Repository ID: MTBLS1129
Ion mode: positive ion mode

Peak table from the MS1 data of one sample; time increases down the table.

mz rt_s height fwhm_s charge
318.174 136 7.7e3 2 3
373.723 136 6.6e3 2 2
462.222 136 3.9e3 3 2
326.094 137 3.5e3 2 -
181.071 137 3.4e3 2 -
282.907 137 3.3e3 2 -
340.684 138 1.1e4 4 2
320.078 138 5.7e3 5 -
359.659 138 3.6e3 3 2
239.149 138 1.1e4 2 1
298.097 138 2.7e4 5 1
255.945 138 1.7e4 25 1
271.913 138 3.1e3 7 -
136.061 138 8.3e3 6 -
230.141 138 4.6e3 4 -
353.218 138 3.2e3 4 -
236.073 139 4.1e3 7 -
641.835 139 3.2e3 2 2
443.758 139 3.5e3 2 2
295.074 139 1.1e4 2 1
348.175 140 4.7e3 2 -
485.358 140 1.9e4 2 1
434.571 140 3.3e3 3 3
205.097 140 2.4e4 2 1
170.060 140 1.7e4 2 1
289.049 140 1.3e4 2 -
243.184 140 1.2e4 2 2
159.092 140 1.0e4 2 -
132.079 140 8.4e3 2 -
117.057 140 8.4e3 2 -
227.078 140 8.1e3 2 -
178.133 140 8.1e3 2 -
115.054 140 7.8e3 2 -
130.065 140 7.4e3 2 -
373.002 140 6.0e3 2 -
306.039 140 5.6e3 2 -
142.065 140 5.2e3 2 -
229.152 140 5.1e3 5 -
284.071 140 4.3e3 3 -
622.327 141 8.6e3 2 -
622.075 141 6.7e3 2 2
302.083 141 4.4e3 2 -
498.064 141 4.2e3 3 -
497.865 141 3.8e3 2 -
590.311 141 1.5e4 3 1
416.250 141 6.5e3 2 2
708.362 142 1.3e4 3 -
590.062 142 1.2e4 2 2
566.890 142 9.4e3 2 -
566.690 142 6.6e3 2 -
472.453 142 5.5e3 2 -
708.862 142 5.3e3 3 -
590.812 142 5.1e3 2 -
529.278 142 4.8e3 3 2
472.249 142 4.6e3 3 -
547.634 142 4.4e3 3 3
594.807 142 3.8e3 3 2
472.651 142 3.7e3 3 -
529.026 142 3.6e3 2 2
708.356 142 1.3e4 3 -
708.107 142 9.6e3 2 2
567.088 142 7.0e3 2 -
567.290 142 4.2e3 3 -
574.478 142 3.5e3 2 -
717.846 142 3.4e3 3 -
410.977 142 3.1e3 2 -
257.979 142 1.0e4 4 -
386.627 142 5.5e3 2 -
734.303 142 5.0e3 3 1
410.229 143 6.7e3 3 2
335.856 143 4.0e3 3 -
577.264 143 2.2e4 2 1
114.091 143 1.7e4 2 1
512.280 143 3.5e3 2 2
682.038 143 3.1e3 2 3
255.945 143 1.7e4 5 -
534.288 143 8.0e3 2 3
401.222 143 5.4e3 2 -
400.970 143 5.3e3 2 2
448.255 144 5.9e3 2 1
236.070 144 3.8e3 5 -
456.236 144 5.9e3 2 -
459.244 144 5.6e3 2 2
304.491 144 3.4e3 2 -
692.042 144 3.6e3 3 3
220.023 145 5.1e3 30 -
346.220 145 4.0e3 2 -
472.924 145 3.1e3 2 3
261.143 145 6.0e3 2 -
389.544 145 3.0e3 2 3
663.332 145 6.0e3 2 2
455.206 145 5.1e3 2 3
332.173 145 4.6e3 2 -
271.916 145 3.1e3 5 -
341.911 145 3.1e3 2 -
547.619 146 3.7e3 3 3
257.979 146 9.7e3 4 -
429.469 146 3.1e3 2 -
129.979 146 3.1e3 3 -
283.175 146 1.6e4 2 -
306.160 146 5.2e3 2 -
572.292 146 3.5e3 3 3
362.636 147 1.6e4 2 2
381.610 147 5.5e3 2 2
466.774 147 4.2e3 2 2
558.289 147 4.1e3 3 2
513.265 147 3.7e3 2 1
627.327 147 3.2e3 2 2
155.154 147 1.8e4 2 1
504.933 147 9.8e3 2 -
505.604 147 4.1e3 6 -
548.951 148 3.8e3 3 3
126.989 148 3.7e3 56 -
434.874 148 1.1e4 2 3
651.806 148 9.2e3 2 2
447.523 148 6.4e3 2 3
176.553 148 3.3e3 176 -
461.250 149 5.2e3 2 3
691.371 149 3.0e3 2 2
458.554 149 2.7e4 2 3
687.322 149 1.4e4 4 2
301.118 149 1.0e4 4 1
471.202 149 9.4e3 3 3
706.299 149 3.5e3 2 2
353.655 149 3.5e3 3 2
715.837 149 1.5e4 2 2
367.911 149 5.0e3 2 -
734.809 149 4.2e3 2 2
488.280 149 3.7e3 3 1
502.858 149 3.1e3 2 3
490.211 149 1.2e4 2 3
197.172 149 1.1e4 48 -
424.896 149 3.5e3 3 3
520.241 150 2.4e4 3 3
174.021 150 1.8e4 3 1
779.855 150 1.3e4 3 2
771.873 150 7.8e3 3 2
532.887 150 6.6e3 3 3
533.223 150 4.5e3 2 -
213.983 150 4.3e3 2 -
507.593 150 4.1e3 2 3
798.827 150 3.3e3 3 2
368.159 150 3.3e3 2 -
514.915 150 4.6e3 3 3
352.220 150 1.1e4 2 -
465.235 150 7.9e3 2 -
198.942 151 1.6e4 1 -
151.035 151 7.6e3 36 -
120.082 151 6.9e3 3 -
280.095 151 5.0e3 2 -
229.143 151 3.5e3 3 -
275.985 151 3.5e3 33 -
255.945 151 1.9e4 5 -
585.374 151 5.6e3 2 1
364.186 151 3.6e3 3 -
305.112 151 3.2e3 2 -
784.342 152 2.2e4 2 2
535.882 152 1.9e4 3 3
517.907 152 1.7e4 2 3
776.357 152 1.3e4 2 2
402.163 152 9.4e3 2 2
803.315 152 8.1e3 2 2
488.283 152 8.1e3 3 1
530.555 152 7.8e3 2 3
617.324 152 7.1e3 3 1
795.333 152 7.0e3 2 2
402.414 152 7.0e3 2 -
388.933 152 6.7e3 3 2
548.530 152 6.6e3 2 3
388.681 152 6.6e3 2 -
393.430 152 5.5e3 2 2
389.183 152 5.3e3 2 -
543.205 152 5.2e3 2 3
417.242 152 5.2e3 3 -
528.556 152 4.4e3 2 3
521.733 152 4.3e3 2 2
253.056 152 4.2e3 2 -
541.205 152 3.8e3 2 3
622.293 152 3.6e3 2 1
504.581 152 3.2e3 2 3
536.213 152 1.3e4 3 3
814.313 152 3.2e3 2 2
271.913 152 3.1e3 3 -
448.739 152 3.0e3 2 -
594.804 153 1.6e4 2 2
437.754 153 9.4e3 2 2
820.906 153 8.2e3 3 2
456.726 153 5.5e3 2 -
409.520 153 5.3e3 2 3
472.792 153 4.1e3 2 2
839.875 153 4.0e3 2 2
521.271 153 3.8e3 2 -
613.778 153 3.6e3 3 1
304.820 153 3.4e3 2 -
560.254 153 7.1e3 3 3
507.283 153 4.2e3 2 2
327.200 153 1.9e4 2 1
344.227 153 1.3e4 2 1
130.158 153 4.3e3 7 -
384.236 153 3.6e3 3 2
481.221 154 4.9e3 2 2
282.907 154 3.2e3 11 -
244.056 154 3.2e3 2 -
653.326 154 5.1e3 2 1
519.246 154 4.8e3 2 2
147.092 154 4.8e3 3 -
547.760 155 1.9e4 2 2
378.158 155 6.7e3 3 -
566.734 155 3.6e3 2 2
282.903 155 3.5e3 2 -
526.295 155 9.7e3 2 -
526.045 155 9.3e3 2 2
492.249 155 3.2e3 2 -
602.250 156 4.5e3 2 2
401.837 156 8.3e3 2 3
461.267 156 8.1e3 2 2
471.596 156 6.6e3 2 3
386.732 156 4.9e3 2 2
271.916 156 3.0e3 11 -
246.170 156 7.8e3 3 -
554.289 156 3.2e3 3 2
709.794 156 2.6e4 3 1
827.924 156 2.2e4 2 3
828.421 156 2.0e4 2 -
710.365 156 1.7e4 2 -
621.449 156 1.3e4 2 -
993.505 156 9.8e3 2 1
993.703 156 9.4e3 2 -
621.571 156 8.4e3 2 -
827.757 156 8.0e3 2 -
993.305 156 7.7e3 2 1
828.756 156 7.1e3 3 -
993.909 156 6.9e3 3 -
834.579 156 5.4e3 3 -
621.704 156 4.9e3 3 -
994.106 156 4.3e3 2 -
452.728 156 3.7e3 4 2
456.233 156 3.6e3 2 -
715.360 156 3.5e3 2 -
621.823 156 3.2e3 3 -
282.907 156 3.2e3 2 -
448.189 157 1.9e4 3 3
709.651 157 9.6e3 2 1
671.779 157 9.1e3 2 2
710.511 157 8.7e3 3 -
207.148 157 7.5e3 2 -
834.415 157 6.0e3 3 3
516.289 157 5.4e3 2 2
460.838 157 4.6e3 2 -
663.794 157 3.8e3 2 -
621.073 157 3.2e3 2 -
690.749 157 3.2e3 2 -
442.592 157 1.1e4 3 3
605.331 157 9.8e3 2 2
403.891 157 7.7e3 2 3
745.419 157 7.2e3 2 -
392.188 157 4.1e3 2 2
416.541 157 3.5e3 2 3
663.378 158 4.0e3 2 -
574.494 158 3.2e3 2 -
383.895 158 1.3e4 2 3
575.339 158 8.9e3 3 2
608.309 158 4.9e3 2 2
586.329 158 3.9e3 2 2
574.696 158 3.0e3 2 -
725.400 159 2.2e4 2 2
483.937 159 2.0e4 2 3
363.205 159 1.7e4 2 2
363.455 159 1.5e4 2 -
246.170 159 6.6e3 2 -
736.391 159 5.5e3 3 2
755.365 159 4.1e3 2 2
758.371 159 4.0e3 2 2
496.586 159 3.2e3 2 3
177.137 159 3.2e3 6 -
494.773 159 5.3e3 3 2
744.372 159 4.3e3 2 2
393.208 160 2.0e4 2 1
388.254 160 1.9e4 2 -
371.224 160 8.8e3 2 -
325.206 160 6.8e3 2 3
169.045 160 6.6e3 146 -
282.907 160 3.7e3 9 -
491.253 160 5.2e3 2 -
538.734 160 5.2e3 3 -
487.302 160 5.1e3 3 2
458.253 160 4.1e3 3 2
519.765 160 2.5e4 2 2
359.495 160 6.6e3 2 3
699.355 161 3.2e3 3 -
687.319 161 7.9e3 2 2
377.145 161 4.6e3 2 -
387.155 161 4.2e3 2 -
373.182 161 3.8e3 2 -
336.194 161 3.6e3 2 -
814.917 161 1.7e4 2 2
417.451 161 1.7e4 2 2
417.702 161 1.4e4 2 -
556.266 161 1.3e4 2 3
537.615 161 6.5e3 2 3
409.725 161 5.8e3 2 2
833.890 161 4.2e3 3 2
568.913 161 3.5e3 3 3
418.203 161 3.2e3 2 -
550.938 161 3.1e3 2 3
215.125 162 1.3e4 5 -
328.156 162 6.7e3 2 -
672.348 162 4.7e3 3 2
541.286 162 2.7e4 2 2
575.298 162 5.3e3 3 -
373.844 162 3.3e3 2 3
147.091 162 1.2e4 4 1
777.883 162 1.2e4 2 2
758.975 162 8.9e3 3 -
759.171 162 8.4e3 3 -
777.636 162 7.0e3 3 2
408.762 162 4.5e3 2 -
330.201 162 4.1e3 3 -
759.571 162 3.2e3 3 -
393.758 162 3.0e3 2 2
758.774 163 7.6e3 3 -
759.372 163 6.0e3 4 -
948.211 163 3.9e3 4 -
758.572 163 3.1e3 2 -
749.373 163 5.0e3 2 2
465.920 163 4.5e3 2 3
583.699 163 4.4e3 3 -
698.374 163 4.4e3 2 2
749.124 163 3.2e3 2 2
255.942 164 1.9e4 8 -
516.308 164 8.3e3 2 2
504.582 164 7.0e3 4 3
573.305 164 6.9e3 3 2
486.589 164 4.1e3 3 -
583.904 164 3.5e3 3 -
737.390 164 1.1e4 2 2
491.932 164 2.3e4 3 3
394.874 164 1.3e4 2 3
948.707 164 8.3e3 4 -
591.811 164 7.2e3 3 2
622.798 164 5.5e3 3 2
948.458 165 6.3e3 4 2
478.989 165 3.7e3 2 -
949.212 165 3.7e3 3 -
540.777 165 3.4e3 2 -
478.487 165 1.5e4 3 -
478.236 165 1.4e4 3 2
400.583 165 1.1e4 2 3
447.564 165 8.8e3 2 3
637.314 165 7.6e3 3 3
600.371 165 5.0e3 2 2
670.842 165 3.3e3 3 2
432.278 165 2.5e4 2 1
278.116 165 2.4e4 2 -
437.235 165 1.7e4 2 1
538.784 165 1.7e4 2 -
415.254 165 6.4e3 2 -
539.283 165 5.2e3 2 -
431.229 165 4.9e3 2 -
431.029 165 3.9e3 3 -
717.705 165 3.3e3 2 3
538.533 166 1.3e4 3 2
263.138 166 5.7e3 2 -
365.865 166 4.2e3 2 3
548.289 166 4.1e3 3 2
418.554 166 3.5e3 2 3
526.266 166 4.5e3 3 -
596.650 166 3.6e3 4 3
566.831 166 3.1e3 3 2
343.128 166 2.0e4 3 1
525.868 166 9.6e3 2 -
526.066 166 7.8e3 2 -
525.667 166 7.2e3 2 -
657.081 166 5.7e3 2 2
656.828 166 5.3e3 2 2
507.932 166 4.2e3 3 -
381.201 166 3.2e3 2 -
680.358 167 3.9e3 2 -
544.627 167 1.2e4 2 3
416.199 167 1.1e4 2 2
793.443 167 7.4e3 2 1
277.805 167 5.3e3 3 -
456.238 167 3.7e3 2 -
356.683 167 3.4e3 2 2
816.432 167 3.2e3 2 2
442.927 167 2.5e4 3 -
663.884 167 1.3e4 3 2
455.574 167 5.3e3 2 3
106.084 167 5.0e3 2 -
501.284 168 4.8e3 3 2
589.785 168 6.5e3 2 1
590.032 168 4.2e3 3 -
443.933 168 3.2e3 3 -
255.942 168 1.9e4 2 -
250.605 168 8.6e3 3 2
447.598 168 8.4e3 3 3
443.599 168 8.3e3 3 -
670.894 168 4.9e3 2 2
422.731 168 4.7e3 2 2
448.261 168 3.1e3 3 -
